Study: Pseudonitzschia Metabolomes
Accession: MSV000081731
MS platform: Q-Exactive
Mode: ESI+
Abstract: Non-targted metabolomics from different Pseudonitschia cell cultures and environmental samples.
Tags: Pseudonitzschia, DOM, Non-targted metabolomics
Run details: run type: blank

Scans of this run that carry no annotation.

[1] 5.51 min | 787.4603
95.0858:4 139.0155:28 160.9973:5 184.0735:11 201.0349:11 325.2347:5 351.2505:11 555.4052:6 561.4487:100 787.4620:6

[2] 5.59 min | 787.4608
139.0157:20 160.9978:11 184.0735:9 201.0353:7 325.2354:10 351.2513:7 561.4500:100 587.4173:7 787.4586:9

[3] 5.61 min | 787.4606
139.0155:16 160.9976:14 184.0730:13 201.0345:10 325.2347:9 351.2505:9 561.4496:100 587.4103:9 787.4590:8

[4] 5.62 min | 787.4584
139.0159:17 160.9978:10 184.0735:10 201.0345:12 325.2356:5 351.2515:13 561.4496:100 587.4216:7 787.4575:8

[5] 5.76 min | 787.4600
139.0156:25 160.9975:14 184.0739:16 201.0347:12 325.2360:12 351.2526:12 561.4495:100 787.4554:10

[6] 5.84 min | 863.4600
93.0701:4 95.0855:11 139.0155:100 184.0735:20 201.0346:57 311.2591:16

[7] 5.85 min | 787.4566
139.0157:29 160.9975:14 184.0735:25 187.0193:9 201.0350:19 325.2351:7 351.2511:12 561.4490:100 587.4108:8 787.4619:11

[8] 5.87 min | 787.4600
89.0420:9 125.0001:10 139.0157:38 160.9978:18 184.0733:29 187.0192:11 201.0334:16 351.2510:11 561.4490:100 787.4592:10

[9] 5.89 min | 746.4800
86.0966:18 95.0856:4 124.9998:7 139.0156:20 146.9821:6 184.0736:100 201.0348:9 546.4599:8 563.4069:5

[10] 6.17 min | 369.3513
81.0701:41 95.0856:58 109.1013:43 135.1171:51 147.1169:74 149.1328:30 161.1326:62 175.1490:27 324.3251:45 369.3497:100

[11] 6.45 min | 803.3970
168.9545:1 184.0736:9 270.9862:11 273.1810:4 288.9989:3 293.1488:5 329.0279:16 555.2227:25 575.1907:24 803.3999:100

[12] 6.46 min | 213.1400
129.0479:22 131.0272:5 145.0429:33 179.0999:4 195.1312:18 197.1114:8 213.1420:100

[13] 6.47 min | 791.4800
139.0153:13 201.0347:5 469.2792:17 495.2952:10 723.5026:100

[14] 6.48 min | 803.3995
184.0741:7 198.9654:4 270.9857:15 273.1793:6 288.9973:3 293.1487:7 329.0278:23 555.2217:32 575.1908:34 803.4003:100

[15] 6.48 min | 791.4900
139.0155:8 201.0349:5 469.2779:19 495.2921:12 723.5026:100

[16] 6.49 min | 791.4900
139.0155:7 469.2776:16 495.2942:11 723.5027:100

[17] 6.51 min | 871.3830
270.9859:7 329.0270:19 555.2249:21 575.1932:21 593.2781:9 803.4000:100

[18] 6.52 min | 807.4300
184.0734:4 204.1707:2 228.9763:3 270.9861:13 329.0278:11 499.1891:2 555.2228:24 579.2233:22 749.5128:4 807.4290:100

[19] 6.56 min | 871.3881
270.9860:9 329.0284:11 555.2222:18 575.1904:22 593.2768:5 803.3997:100

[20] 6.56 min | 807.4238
91.9285:4 270.9863:11 273.1841:2 329.0287:11 555.2198:15 579.2238:22 749.5255:3 807.4291:100

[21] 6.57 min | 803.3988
198.9647:2 270.9858:11 273.1804:5 286.9807:2 288.9964:3 293.1483:4 329.0278:19 555.2213:26 575.1906:30 803.3997:100

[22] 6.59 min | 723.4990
86.0968:3 184.0733:62 185.0770:9 469.2802:15 495.2940:10 723.5025:100

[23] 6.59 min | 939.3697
148.9258:11 270.9854:11 329.0291:6 345.0233:5 555.2191:18 575.1919:20 803.3992:100

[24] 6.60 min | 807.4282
91.9281:3 270.9859:12 288.9964:2 329.0280:12 493.4286:2 555.2221:23 579.2216:24 581.4211:2 793.0417:2 807.4288:100

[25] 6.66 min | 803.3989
198.9637:2 270.9856:13 273.1795:4 286.9804:2 288.9957:3 293.1488:5 329.0278:16 555.2216:26 575.1901:27 803.3997:100

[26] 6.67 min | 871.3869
270.9854:10 293.1489:5 329.0284:11 533.2546:5 555.2216:23 575.1915:28 593.2746:4 803.3997:100

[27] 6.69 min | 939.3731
148.9263:10 270.9852:6 329.0285:15 345.0225:14 555.2228:14 575.1909:22 803.3994:100

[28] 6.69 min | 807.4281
250.2392:2 270.9865:8 297.1790:3 329.0282:12 535.3576:2 555.2217:15 565.1473:2 579.2223:18 581.4180:7 807.4292:100

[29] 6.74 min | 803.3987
198.9653:2 270.9858:12 273.1805:4 286.9809:2 288.9968:3 293.1487:5 329.0276:18 555.2214:23 575.1902:26 803.3997:100

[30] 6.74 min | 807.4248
149.0212:2 263.1788:2 270.9852:10 329.0270:9 371.1736:2 555.2224:18 579.2211:41 581.4153:21 628.8579:2 807.4297:100

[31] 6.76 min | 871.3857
270.9856:8 273.1802:5 293.1487:4 329.0284:13 533.2523:4 555.2207:24 575.1917:25 593.2756:5 803.3998:100

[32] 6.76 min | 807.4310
270.9855:12 329.0270:17 345.2054:4 440.2982:3 496.9285:4 555.2217:25 579.2204:27 581.4172:25 704.7122:3 807.4296:100

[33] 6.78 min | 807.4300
270.9851:10 273.1810:5 297.1802:3 329.0289:17 345.2022:3 555.2198:26 579.2234:25 581.4188:32 676.9233:3 807.4305:100

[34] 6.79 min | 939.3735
148.9259:5 270.9862:9 329.0284:10 345.0227:5 555.2203:12 575.1895:18 803.3995:100

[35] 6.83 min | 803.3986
198.9653:2 270.9858:13 273.1799:5 286.9808:2 288.9961:3 293.1484:4 329.0277:20 555.2222:25 575.1900:29 803.3996:100

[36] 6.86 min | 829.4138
134.0622:4 184.0741:4 270.9859:6 279.8557:3 307.2035:3 329.0270:11 370.2829:3 575.1943:26 581.2379:21 829.4146:100

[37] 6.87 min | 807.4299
270.9862:14 329.0263:23 345.2048:13 351.2513:14 555.2191:21 579.2220:31 581.4177:100 807.4302:93

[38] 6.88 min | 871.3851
270.9865:14 329.0281:16 533.2570:17 555.2226:23 575.1880:21 592.2687:7 593.2777:16 803.4003:100

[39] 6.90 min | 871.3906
270.9858:9 329.0271:13 533.2554:15 555.2238:13 575.1896:15 592.2683:9 593.2764:16 803.4004:100

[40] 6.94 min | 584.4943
90.0551:100 121.1015:5 135.1170:4 237.2218:5 266.2481:4 326.2690:38 342.2017:10 344.2791:8

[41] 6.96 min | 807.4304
351.2516:9 555.2198:7 579.2238:10 581.4190:100 807.4301:42

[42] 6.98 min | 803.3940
198.9647:2 270.9864:12 273.1811:3 288.9971:4 293.1490:5 311.2570:5 329.0282:19 555.2214:26 575.1904:28 803.3998:100

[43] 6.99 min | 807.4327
91.9283:4 345.2059:12 351.2514:12 579.2214:9 581.4189:100 807.4318:36

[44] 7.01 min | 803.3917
133.1018:2 270.9857:12 288.9970:2 293.1496:6 311.2593:2 312.2629:3 329.0274:17 555.2217:25 575.1910:28 803.4016:100

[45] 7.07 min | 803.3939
184.0737:3 270.9875:7 281.9097:2 311.2597:3 329.0281:12 449.3573:2 555.2210:20 575.1910:24 581.0047:2 803.3998:100

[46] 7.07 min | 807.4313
329.0276:4 345.2035:10 351.2518:15 555.2226:4 581.4183:100 807.4299:23

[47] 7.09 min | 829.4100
270.9864:14 288.9969:4 293.1506:3 299.1954:3 329.0294:29 356.8479:2 575.1907:26 581.2402:22 754.4053:3 829.4163:100

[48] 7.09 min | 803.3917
181.1424:2 226.9521:2 270.9863:8 288.9950:2 293.1487:2 329.0296:9 406.1177:2 555.2193:17 575.1887:24 803.4004:100

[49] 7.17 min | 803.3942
90.9766:3 270.9857:8 329.0287:19 469.2177:4 555.2233:27 575.1924:30 625.8182:4 676.1700:4 803.3997:100

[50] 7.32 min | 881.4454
270.9856:18 329.0277:21 407.1418:5 437.9606:4 579.2240:65 629.2372:19 881.4470:100

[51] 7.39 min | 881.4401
188.0549:3 270.9866:17 288.9944:3 297.1796:3 329.0279:31 347.1957:4 436.2613:3 579.2236:37 629.2372:18 881.4478:100

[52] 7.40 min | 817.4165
115.0708:3 236.8339:3 245.1002:3 270.9861:17 329.0291:22 443.2060:2 569.2394:28 575.1923:42 598.2067:3 817.4162:100

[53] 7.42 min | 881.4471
91.9280:5 270.9859:10 297.1797:4 329.0267:18 347.1980:3 553.5502:2 579.2227:40 629.2381:18 785.5132:3 881.4471:100

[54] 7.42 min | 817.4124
91.9267:4 198.9645:3 270.9857:12 286.9817:2 288.9944:4 312.0494:3 329.0278:13 569.2391:23 575.1921:27 817.4156:100

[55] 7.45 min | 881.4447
198.9648:4 228.9749:3 270.9854:18 329.0274:32 347.1959:5 519.2242:4 579.2210:45 629.2418:20 731.2694:3 881.4473:100

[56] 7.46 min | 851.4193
270.9875:11 329.0264:9 555.2215:36 783.4322:100

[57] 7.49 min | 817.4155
270.9861:10 287.1948:3 288.9977:3 329.0264:18 414.9869:3 493.0622:3 569.2349:21 575.1913:29 766.5648:3 817.4156:100

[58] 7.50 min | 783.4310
270.9858:16 273.1796:8 329.0279:20 555.2220:65 557.4193:15 783.4318:100

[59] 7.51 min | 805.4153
86.0196:3 329.0273:16 512.0762:3 555.2212:24 577.2054:30 805.4148:100

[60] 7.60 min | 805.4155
198.9646:2 267.0422:1 270.9868:9 273.1799:2 288.9948:1 295.1652:2 329.0290:12 555.2217:24 577.2067:24 805.4161:100

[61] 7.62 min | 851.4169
270.9856:8 273.1798:5 329.0283:11 555.2222:39 783.4310:100

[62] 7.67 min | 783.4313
270.9857:10 273.1802:7 325.2347:3 329.0277:16 347.2202:2 555.2217:54 557.4185:26 783.4313:100

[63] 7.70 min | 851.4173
270.9851:8 329.0281:14 555.2215:44 783.4316:100

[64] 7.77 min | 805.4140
168.9547:1 198.9654:1 270.9855:14 273.1799:3 288.9959:2 295.1653:6 329.0272:21 555.2216:28 577.2057:32 805.4144:100

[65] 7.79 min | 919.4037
148.9261:11 270.9861:9 329.0290:11 345.0208:8 555.2214:42 783.4322:100

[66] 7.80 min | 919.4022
148.9255:12 270.9856:6 329.0309:5 345.0236:5 555.2213:39 783.4308:100

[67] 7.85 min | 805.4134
195.0036:2 270.9868:10 273.1801:3 288.9983:3 295.1638:3 329.0281:17 341.8487:2 555.2224:25 577.2041:33 805.4161:100

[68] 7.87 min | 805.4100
144.9995:2 145.0642:3 270.9864:12 286.9774:3 295.1612:3 329.0273:22 497.7292:3 555.2191:23 577.2064:29 805.4153:100

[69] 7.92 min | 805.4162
91.9264:4 195.0027:4 270.9855:14 273.1782:5 295.1649:5 329.0277:17 555.2241:23 577.2062:33 731.5391:4 805.4146:100

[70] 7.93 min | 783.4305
270.9861:9 273.1801:5 288.9961:2 329.0277:12 555.2216:45 557.4174:4 783.4309:100

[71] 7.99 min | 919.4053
148.9257:11 270.9860:9 329.0276:12 345.0251:9 555.2228:45 783.4322:100

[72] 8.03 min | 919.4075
148.9260:7 270.9857:5 329.0281:11 345.0223:6 555.2217:40 783.4317:100

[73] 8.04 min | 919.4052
148.9260:11 270.9857:10 329.0277:10 345.0220:6 555.2215:45 783.4312:100

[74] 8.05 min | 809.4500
160.9983:5 195.0027:6 198.9636:4 270.9852:6 329.0288:16 345.2025:4 555.2262:28 581.2393:21 583.4348:74 809.4457:100

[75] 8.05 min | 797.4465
160.9978:2 195.0029:8 228.9760:2 270.9864:10 273.1801:2 287.1960:2 329.0279:18 555.2226:32 569.2386:24 797.4471:100

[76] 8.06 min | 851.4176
270.9858:8 273.1800:5 286.9902:10 329.0278:11 555.2220:41 783.4313:100

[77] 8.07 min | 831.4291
160.9975:44 198.9751:31 270.9854:15 283.0197:9 329.0272:15 575.1919:19 583.2493:16 701.4133:11 763.4520:15 831.4335:100

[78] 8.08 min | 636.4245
90.9768:10 158.9638:9 226.9523:14 227.9558:4 228.9566:4 396.2173:10 438.2258:8 495.4432:5 622.3446:4 636.4261:100

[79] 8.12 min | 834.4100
198.9689:27 262.9311:18 280.9418:12 285.2422:100 298.9512:20 301.1455:15 354.9796:10 357.1720:11 372.9890:28 583.1881:72

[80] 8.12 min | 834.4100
198.9692:30 262.9305:21 280.9402:16 285.2423:100 298.9516:23 301.1449:18 319.1569:13 357.1734:12 372.9890:35 583.1877:80
